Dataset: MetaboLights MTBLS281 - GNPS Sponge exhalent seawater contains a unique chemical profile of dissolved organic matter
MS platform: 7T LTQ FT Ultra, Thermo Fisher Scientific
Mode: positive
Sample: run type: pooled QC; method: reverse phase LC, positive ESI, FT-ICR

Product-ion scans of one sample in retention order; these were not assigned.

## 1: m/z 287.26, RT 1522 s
127.9484 6
160.0706 5
175.0424 8
200.8839 5
211.0798 7
213.2251 12
214.1068 13
215.9809 6
219.0417 11
227.2057 13
228.0255 15
229.0950 10
230.1018 9
232.0606 5
233.0352 5
241.0800 13
242.2471 10
242.9326 9
244.2485 16
245.0060 22
246.2140 8
251.0643 7
254.9874 5
257.1410 11
259.1176 26
269.0722 100
270.2712 29
271.1468 6

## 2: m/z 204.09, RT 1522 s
125.9011 65
137.9598 10
144.0907 5
147.9971 6
162.0652 12
167.8988 29
175.9764 15
185.9922 100
187.0469 14
189.0407 14

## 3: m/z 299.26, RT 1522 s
168.1485 4
237.1568 5
239.0035 6
240.0961 8
241.0381 7
243.1051 5
253.2348 8
255.1255 8
256.1486 9
257.0838 11
263.2167 12
267.1329 5
271.1721 6
281.0871 100
282.0836 21

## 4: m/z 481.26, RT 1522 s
245.1979 6
269.1900 7
277.1703 9
317.3616 12
320.3418 10
353.3980 24
354.1962 6
383.3086 11
403.4278 8
406.0948 9
409.1659 8
413.2676 21
419.1933 25
420.4625 27
421.2389 12
422.3179 8
423.2592 7
434.9053 13
435.9717 21
436.4724 9
443.1477 8
445.0435 24
449.2402 7
453.4449 16
461.9317 6
462.4462 28
463.1372 100
464.2357 61

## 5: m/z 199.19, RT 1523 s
69.0923 8
70.0950 8
80.9609 21
84.0482 11
86.0354 7
95.1097 8
96.0816 8
97.0338 18
98.1238 28
100.1328 8
101.0373 13
106.8991 11
112.0090 11
114.1375 7
114.9382 15
121.0274 7
122.0593 30
124.0247 9
129.0978 10
135.9363 10
139.0717 20
139.8319 17
153.0710 11
155.9302 7
163.1468 28
171.0027 18
180.9671 100
185.0442 10

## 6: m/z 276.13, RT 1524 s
111.0831 6
162.0022 11
178.1039 7
190.1286 12
192.9224 7
202.1338 18
204.2238 8
215.8104 8
217.0909 16
217.8954 14
219.0584 6
219.9977 15
230.1501 36
231.0514 11
232.1093 11
233.0646 16
234.1691 14
235.0938 7
239.0763 7
240.1992 9
244.1481 8
246.1389 6
248.0600 23
249.1654 8
257.2178 8
258.1379 100
259.0158 22
261.1367 6

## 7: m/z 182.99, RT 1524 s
74.0727 7
83.0046 5
84.0067 5
84.8930 14
95.0088 7
96.8915 10
98.0122 5
101.0727 34
104.9522 6
109.0700 7
111.0224 12
111.9117 4
122.8982 14
124.9885 10
126.9099 9
129.1598 10
136.1586 12
137.0350 14
138.1051 19
138.8493 25
139.9234 19
140.9237 61
151.0770 15
155.0837 30
157.0872 6
165.1497 100
166.0699 46

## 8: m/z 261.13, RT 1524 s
137.1734 9
159.0291 11
165.0184 10
173.1098 8
173.9734 12
177.0284 19
179.1498 9
189.0515 18
191.0595 9
201.0370 9
202.2233 27
203.1483 16
204.1904 14
205.0962 27
206.1997 12
215.0558 22
216.1982 21
217.1688 29
218.1661 23
219.0144 54
225.1167 11
231.2162 35
232.2293 13
233.2534 31
242.2645 38
243.1244 100
244.1449 38
246.0598 16

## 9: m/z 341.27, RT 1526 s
146.9411 6
200.1639 7
212.0439 7
243.0994 6
257.1702 7
267.1202 6
273.1718 15
281.1978 16
282.2790 8
283.1837 10
284.3447 7
286.1811 6
295.1125 16
296.1632 7
297.0268 16
298.0031 7
299.1508 9
300.0038 8
304.8532 9
306.2350 7
309.3280 12
310.2819 8
311.7600 11
313.0989 9
314.0750 6
323.1635 100
324.3099 23
332.3990 7

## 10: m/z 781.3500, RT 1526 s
308.2639 24
373.3423 26
393.3167 21
425.3729 21
447.1910 12
463.3934 25
473.1931 12
510.7832 21
539.2037 12
578.1981 19
609.7933 15
644.6180 14
654.9905 49
666.2050 18
683.5409 36
686.0800 17
694.9586 17
708.9996 38
713.1665 27
719.5340 31
721.6379 79
735.2184 68
737.5576 55
745.1348 37
758.8682 55
762.6502 41
772.5688 100
773.1164 53

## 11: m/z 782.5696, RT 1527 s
348.1140 19
376.1229 63
386.2289 18
388.0596 26
393.3161 19
396.3072 33
441.4274 20
473.5351 16
474.2248 20
488.7602 29
545.9007 21
578.1397 41
597.7704 20
615.3707 20
646.5876 18
655.5310 53
664.4555 35
682.4173 19
695.5561 26
697.5533 24
711.3866 28
736.0558 55
737.9291 37
738.8021 60
746.1072 61
751.1443 27
764.2303 100
765.1607 73

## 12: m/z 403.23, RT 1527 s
257.9478 8
267.0534 4
272.7948 8
280.0540 4
327.7217 5
328.9396 100
331.3049 5
335.1428 5
344.3189 6
345.1422 8
356.9793 14
359.0356 18
360.3724 6
361.1809 9
362.0583 11
367.1269 5
371.2148 5
375.2297 4
385.1690 59
385.8205 5
386.3218 16

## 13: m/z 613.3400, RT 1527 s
249.3135 17
311.2563 31
392.3448 17
410.1358 24
420.7846 23
450.1897 35
456.3168 17
477.4237 16
480.1994 21
507.6189 17
509.3812 23
510.1407 24
527.6690 35
533.1973 21
544.2623 21
545.1848 42
551.3374 30
567.1329 62
568.3580 24
569.2678 36
570.2537 15
571.2892 18
572.3422 44
577.0937 18
585.1631 20
595.0355 56
595.8289 100
604.8043 22

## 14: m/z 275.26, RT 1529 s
88.9306 15
106.9372 33
139.0460 7
151.1059 6
161.1380 5
174.9984 5
177.1678 7
187.1040 6
190.1382 5
191.0357 6
201.0754 7
205.2199 5
215.1641 10
216.1528 13
216.9916 5
219.1185 12
229.1773 5
230.0397 24
231.2797 16
232.1485 13
233.0958 23
234.0238 8
246.0419 5
247.0593 15
248.1963 8
257.0912 100
258.1106 35
260.0841 4

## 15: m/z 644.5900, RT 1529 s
263.0885 17
295.3027 16
320.3221 15
334.2550 33
363.2718 16
365.0277 10
377.3069 16
414.1118 13
461.0123 28
467.9235 11
479.9158 10
498.3949 21
502.4000 13
515.4864 12
527.3126 12
558.2481 11
560.2230 22
582.5934 11
584.4287 15
587.1544 25
597.9845 57
599.3117 29
600.4420 33
607.3865 13
608.2268 40
616.0214 42
626.1848 100
627.2059 85

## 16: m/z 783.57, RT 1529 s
332.9662 67
397.0313 26
451.1726 24
483.1147 89
494.2881 24
562.1565 61
563.0964 51
565.2826 22
576.3976 36
577.4822 39
596.4474 29
620.1570 22
640.1219 22
647.0963 33
655.2597 32
667.1533 42
671.5126 45
682.6429 100
696.5894 43
713.6406 66
714.8750 27
717.1615 34
737.2552 37
738.3610 24
740.3901 40
742.3201 30
765.1068 59
766.1119 21

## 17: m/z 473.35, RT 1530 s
269.9301 6
294.9530 7
295.7891 6
329.2346 7
337.1837 5
345.1805 4
355.1638 5
371.0777 6
373.2152 6
383.1017 4
385.0831 5
387.0721 7
401.0731 6
411.1126 7
412.2324 5
413.2970 81
427.3305 16
429.0730 33
431.1837 100
437.1633 6
437.8214 5
441.1483 6
442.0779 14
445.1176 5
453.8654 9
455.1957 52
456.3345 28
458.2999 4

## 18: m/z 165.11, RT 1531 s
82.9609 28
95.0501 6
108.9996 9
121.0295 5
122.9947 20
124.0297 74
137.0468 20
146.9163 18
147.9935 100

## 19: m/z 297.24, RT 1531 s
158.1983 5
183.0740 6
186.0505 4
211.2360 6
214.1530 6
215.1966 8
217.0006 6
225.2712 5
228.9505 6
233.1802 7
235.0395 6
239.0747 5
240.0729 7
247.0535 4
251.1248 27
252.1949 9
253.0202 14
254.0545 5
255.1597 16
256.1354 16
261.1934 9
265.1399 7
267.2291 6
270.2282 8
279.1695 100
280.1026 55
280.9297 9
282.2064 7

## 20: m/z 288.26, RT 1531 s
133.1463 6
149.9880 7
161.0751 9
176.9453 11
177.9995 10
201.1882 12
208.1429 8
211.9105 6
214.1170 8
216.2028 13
217.0820 14
218.0587 9
228.0711 13
229.0458 28
229.7454 11
231.1529 8
232.1572 12
242.1437 15
243.2207 16
244.1497 23
245.0526 10
246.1095 11
247.1232 19
257.2573 16
260.2225 29
261.1580 18
270.1534 100
270.9945 61

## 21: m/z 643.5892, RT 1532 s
283.2362 20
355.7140 19
357.2586 15
392.4252 19
428.1630 17
456.9458 22
503.2811 16
506.5186 32
525.1450 31
528.6166 15
544.0789 21
556.0733 22
561.1630 30
575.0140 28
581.3197 22
583.4619 22
584.2603 21
585.3090 50
597.1024 24
598.6058 29
599.4601 66
600.2552 68
601.4993 20
607.3770 34
607.9022 17
625.2471 100
625.9016 54
626.4899 81

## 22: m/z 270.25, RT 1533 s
136.0360 7
154.0954 5
155.8665 5
163.9174 4
170.0536 8
171.1249 6
186.2095 5
195.9583 10
199.0823 7
200.0336 8
210.0048 16
211.0617 17
211.9569 10
220.2356 27
224.1795 14
225.1066 9
226.1966 14
227.1673 13
228.0934 22
229.1751 13
234.2788 7
237.0316 6
238.2334 77
242.0262 20
243.2464 12
252.0722 100
253.1443 29
255.1821 6

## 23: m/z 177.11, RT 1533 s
121.1112 8
134.1228 9
134.9793 25
136.0391 41
149.0396 100
154.1284 4
159.0701 8
160.1386 12
162.0841 9

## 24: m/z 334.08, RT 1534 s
167.0476 7
177.0664 6
187.1023 6
187.8467 6
195.2488 6
200.2524 6
227.2108 9
229.2211 6
235.0833 6
247.2009 9
271.2068 9
272.2330 16
273.0721 20
274.2162 15
275.0794 13
276.0555 19
287.2552 25
288.2604 23
289.3067 22
290.1619 19
291.1944 9
291.8236 10
302.0977 7
304.9796 11
305.9736 14
315.1372 42
316.1270 100
317.2568 16

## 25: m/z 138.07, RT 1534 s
55.9947 11
82.0275 4
85.0363 12
94.1068 15
94.9525 6
95.9529 100
109.0520 18
110.0411 36
111.0310 43
119.9181 49
121.1175 49
123.0810 10

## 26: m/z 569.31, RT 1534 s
226.9106 9
229.1008 13
239.1576 13
257.1174 14
314.0833 11
393.1176 13
397.6543 9
445.3896 9
463.1565 9
465.1809 8
479.0272 13
496.7353 15
497.2567 16
500.7917 17
508.1778 12
511.2102 40
523.1670 42
523.7206 13
524.6351 16
525.3029 47
526.2430 13
527.1497 12
528.1707 8
533.4492 11
541.3213 18
550.3038 55
551.2765 100
552.1600 32

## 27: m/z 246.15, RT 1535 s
98.0330 5
135.0243 4
138.1499 5
145.9784 6
159.8772 8
163.9718 11
174.1308 9
176.0250 15
184.1088 5
186.0402 20
187.0537 12
190.1531 22
200.1297 14
200.9415 14
202.0667 20
203.1412 6
204.0642 30
205.0948 8
213.2140 5
214.0854 8
215.1457 70
218.1902 9
228.0851 100
229.1353 25
231.1177 16

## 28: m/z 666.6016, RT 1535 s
271.0262 16
331.1176 19
333.2564 16
336.3534 24
348.2343 15
376.1437 13
382.0501 15
388.1308 14
481.3419 14
487.5725 13
491.2452 14
493.2987 15
503.0824 15
523.4236 14
524.0767 22
527.4264 13
539.6707 37
548.2150 28
596.1600 16
602.4125 36
607.1730 48
620.8470 33
622.4175 15
630.1888 29
631.2501 18
639.0994 20
648.2142 73
649.0928 100

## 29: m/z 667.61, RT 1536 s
345.1506 19
349.9398 31
367.3404 38
368.7465 18
393.0168 24
432.9809 16
533.2556 21
537.1461 21
538.2248 21
541.2303 27
543.3923 20
548.7429 18
567.6423 20
577.3488 33
585.4596 22
619.7401 26
623.2231 35
624.5283 18
629.3093 46
630.8707 18
631.9594 21
635.7180 17
638.8954 20
639.4495 38
640.5210 21
648.4437 18
649.0093 100
650.3083 81

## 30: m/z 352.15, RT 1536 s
198.2510 6
199.1103 6
221.8067 7
223.0219 7
229.2362 8
231.2418 9
233.1646 8
243.2124 6
255.1380 7
268.2168 7
283.1977 7
286.7972 6
292.0823 15
293.0742 15
294.9315 7
305.9825 11
307.1732 25
308.0795 17
309.2776 17
310.0588 12
316.2323 7
320.1727 8
321.1617 10
323.2021 9
333.1310 29
334.2109 100
335.1517 37
337.1524 9

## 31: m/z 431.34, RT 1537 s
311.1954 8
363.0185 4
371.0936 15
372.1833 10
373.1821 8
387.2648 11
388.3135 8
395.3207 6
403.2980 7
413.2176 100
414.1246 15

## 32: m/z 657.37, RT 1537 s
285.8070 12
308.0545 8
311.2227 11
312.3527 8
347.0888 7
351.3016 8
365.0110 9
391.1995 13
415.1246 8
425.1470 7
470.1497 7
496.0741 7
504.2834 6
514.3942 11
538.6343 11
590.6934 12
597.9730 11
599.2617 100
601.1003 10
613.2530 11
614.1027 30
620.8393 7
621.4689 6
624.8710 16
628.3342 6
630.1436 8
639.1443 60
639.9819 6

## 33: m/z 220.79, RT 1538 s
124.0714 5
134.0378 5
136.0979 15
137.0183 11
147.0555 4
149.1616 9
150.0328 11
160.9615 19
162.0503 14
163.0619 20
164.0485 16
165.1180 16
174.2085 12
175.1842 11
176.0896 12
176.9959 19
178.1160 30
179.1056 39
180.0673 7
190.0715 11
191.0165 8
192.0889 26
192.9928 27
202.0456 81
203.0587 100
204.0591 35
205.0444 15
206.0757 6

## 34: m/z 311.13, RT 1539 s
142.8789 100
293.1038 16
294.0899 4

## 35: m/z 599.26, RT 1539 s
311.1747 100
430.9917 11
581.1090 11
582.3115 4

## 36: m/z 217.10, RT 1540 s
109.0087 16
133.1475 13
135.0067 12
143.0814 29
148.9451 12
155.1750 17
158.1074 39
158.9980 15
160.1043 15
161.0544 13
164.9395 13
170.1073 18
171.0767 25
171.9391 14
173.1549 56
173.9684 35
175.0496 100
176.0520 79
177.1481 16
186.2339 11
187.0368 49
188.1774 39
189.1441 78
190.0542 18
198.0352 13
198.9185 88
200.0948 72
202.0069 46

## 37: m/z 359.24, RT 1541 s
159.1303 6
175.1841 5
193.1825 5
245.1342 9
258.7709 8
280.2140 7
286.2723 5
288.3085 10
291.2948 6
297.2775 11
298.2902 6
299.1763 18
300.0641 8
301.0139 6
313.1671 20
314.2398 6
315.0043 8
316.2842 7
317.1850 13
318.2962 7
323.3273 14
324.9600 5
327.1851 11
331.0093 16
332.2171 12
340.1469 13
341.1494 100
342.2579 32

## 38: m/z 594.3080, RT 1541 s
308.0522 11
311.1909 17
315.7853 9
371.4207 16
377.1328 7
381.3359 7
445.3375 10
448.0308 7
467.5409 13
469.2945 12
489.4650 8
490.2560 11
492.1266 7
509.1089 7
522.2328 7
531.1201 9
534.3597 13
535.2561 10
548.0383 11
549.8832 16
550.6864 10
551.3988 22
559.0930 13
566.0539 14
575.1788 24
575.8667 13
576.6927 100
577.5098 11

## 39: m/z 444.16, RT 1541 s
230.1820 11
271.0219 10
315.3742 16
316.2381 19
317.2607 9
343.0253 12
359.0271 10
372.2522 30
383.2178 28
385.3177 32
386.2348 15
397.3057 15
398.3302 19
399.1757 19
400.3924 35
401.2731 25
401.7948 9
402.2968 16
403.0685 15
407.1779 15
408.2620 24
415.2616 16
425.1708 100
426.1781 75
427.1543 64
429.0535 11
430.3469 17
434.7296 11

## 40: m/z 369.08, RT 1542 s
300.9303 5
311.1530 100
323.0938 4
325.1717 4
350.1794 10
351.1569 29

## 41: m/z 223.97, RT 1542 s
92.9145 7
108.9852 9
120.9269 6
123.1322 5
124.0722 6
125.0369 7
150.1095 14
161.9384 12
162.9794 29
164.0219 20
164.8620 28
166.1732 9
168.0899 6
177.0016 45
178.0486 18
179.1365 11
180.1520 8
181.0988 14
182.0883 17
182.8579 100
192.1372 11
195.1084 21
195.9853 13
200.8693 10
205.0738 71
206.2344 63
207.1231 8
208.1555 7

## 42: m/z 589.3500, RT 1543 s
279.2423 9
311.2299 14
312.2996 10
346.9935 13
361.1641 16
389.3050 8
406.1628 13
411.2068 10
427.2234 10
441.8826 9
443.3324 9
462.2097 11
462.8276 14
487.2596 8
489.4826 9
520.9314 17
521.5706 9
525.3104 8
527.2184 30
530.1556 15
531.0378 15
543.0884 37
545.3846 15
546.2219 16
553.1850 12
570.6149 19
571.3057 100
572.1802 34

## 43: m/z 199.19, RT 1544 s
66.8798 7
72.0201 6
78.9446 6
81.0170 14
82.9898 25
83.9003 13
93.9764 15
96.0264 11
96.9070 9
98.0355 42
100.0322 8
108.0732 8
111.9339 17
121.1383 8
121.9728 13
129.0229 18
130.8890 6
135.0219 8
139.0503 28
140.0960 8
149.0976 13
153.0614 7
154.9351 18
169.1612 9
171.1154 39
171.9588 19
181.0374 100
182.1681 30

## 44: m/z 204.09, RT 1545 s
125.9565 63
137.9843 10
160.1401 7
160.9256 6
162.0192 8
163.0652 6
167.9246 39
176.0417 15
186.0442 100
187.1496 9
189.1992 5

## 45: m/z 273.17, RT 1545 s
148.0393 7
172.9592 9
177.1374 9
185.1548 6
188.0747 8
190.0185 7
191.0785 7
199.1326 43
202.1664 6
203.2274 6
213.1744 11
214.1086 38
215.0636 21
217.1679 19
226.1297 6
227.2295 20
228.0142 13
228.9548 10
230.0259 21
231.0297 49
237.0796 8
240.9780 78
245.1405 37
255.1117 100
256.0031 19
257.2055 12
258.1815 14
259.1839 12

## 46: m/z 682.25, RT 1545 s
284.2825 10
357.1316 13
361.1588 11
381.2836 10
393.0203 29
415.3908 10
424.2291 19
513.0497 13
515.9731 17
521.4299 11
531.2455 12
536.0800 26
536.7772 20
554.1841 17
605.2102 15
609.3096 18
614.2281 30
618.3462 12
622.9414 19
637.6482 14
645.3061 17
646.6670 30
653.6369 13
654.6643 23
663.2676 100
663.8963 39
664.4707 19
665.5125 25

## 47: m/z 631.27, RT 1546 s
269.9579 4
311.1003 42
331.9508 12
340.1139 5
341.8703 5
343.1094 100
366.2685 5
400.1692 4
403.1074 5
416.9227 4
463.0286 14
476.5032 14
481.3901 4
488.1706 7
504.9001 7
519.3397 5
528.0477 5
562.6642 9
564.2499 6
585.1152 19
586.2465 5
587.2972 8
588.2334 6
594.8977 20
598.7106 5
604.3372 6
612.9274 35
613.5070 20

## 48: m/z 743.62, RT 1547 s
270.0875 14
327.1441 25
347.1222 12
354.7880 9
390.2295 85
401.0063 13
407.3116 12
426.0732 18
429.2821 12
447.3643 9
489.2282 18
549.6469 14
581.0187 19
582.5953 21
611.1399 17
615.5825 16
643.1110 14
643.8384 21
682.2593 16
684.2050 29
699.7522 15
702.2397 14
705.4786 14
707.1616 22
708.0556 35
725.3713 100
725.9464 9
726.4596 43

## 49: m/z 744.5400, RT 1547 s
218.1756 49
396.0927 23
406.0323 21
410.0725 24
456.0616 27
464.1390 24
471.0213 40
488.4878 20
527.2639 62
569.4405 24
594.4135 31
603.3678 31
608.5701 25
624.5066 21
634.0792 33
640.3641 26
645.9332 21
662.5791 27
665.2502 35
682.1567 25
697.6928 48
698.3529 32
699.9737 23
701.2809 46
707.6906 47
726.0985 100
726.8457 96
727.4485 36

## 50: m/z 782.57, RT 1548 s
311.7881 12
353.1391 26
406.2917 26
438.9327 22
444.8039 15
459.2423 29
464.5682 32
513.1069 14
516.8616 13
531.3896 28
622.2436 20
631.5106 21
634.7581 15
655.3674 23
662.4169 34
664.5093 25
666.5339 31
714.4193 40
728.2438 15
736.2054 40
738.2639 52
739.4965 30
746.3414 14
755.3142 15
759.8996 41
764.3346 81
765.0551 28
782.5751 100

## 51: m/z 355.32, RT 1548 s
271.1936 5
277.0786 35
287.0959 5
295.2365 15
296.0719 9
296.9578 6
311.2922 6
312.1182 6
313.2251 87
314.1760 100
319.0232 9
320.1503 5
322.9971 5
327.3012 5
328.2308 5
330.9104 20
332.0602 29
337.0819 40
338.2866 21
340.7226 5
